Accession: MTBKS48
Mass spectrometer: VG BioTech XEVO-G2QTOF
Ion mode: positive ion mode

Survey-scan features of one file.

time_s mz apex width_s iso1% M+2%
95 162.053 6.1e2 124 - -
127 562.264 1.8e2 124 - -
158 579.238 6.5e2 218 - -
158 217.994 1.3e2 218 - -
158 479.096 1.1e2 249 - -
189 202.122 1.4e3 156 - -
189 1150.467 2.9e2 249 - -
189 283.094 2.7e2 218 - -
220 380.155 5.2e2 187 - -
220 204.132 2.6e2 156 - -
220 403.183 2.4e2 311 - -
220 670.309 2.1e2 156 - -
251 221.086 5.7e2 156 - -
251 262.071 1.6e2 436 - -
251 1150.432 1.4e2 218 - -
282 279.108 7.0e2 467 - -
282 171.139 2.7e2 280 - -
282 669.338 2.1e2 311 - -
282 448.210 2.0e2 156 - -
282 428.169 1.5e2 342 - -
282 130.029 1.4e2 280 - -
313 262.109 6.4e2 249 - -
313 185.017 3.4e2 280 - -
313 444.189 2.7e2 249 - -
313 110.518 2.7e2 342 - -
313 572.249 1.9e2 311 - -
313 471.157 1.9e2 249 - -
313 651.171 1.8e2 187 - -
313 556.441 1.5e2 311 - -
344 611.189 4.6e2 373 - -
344 132.096 3.7e2 249 - -
344 98.509 2.2e2 280 - -
344 86.094 1.9e2 280 - -
344 290.618 1.8e2 249 - -
344 114.051 1.2e2 249 - -
344 930.460 1.2e2 249 - -
344 129.048 1.0e2 187 - -
375 110.017 9.6e2 373 - -
375 199.172 1.5e2 311 - -
375 451.102 1.1e2 280 - -
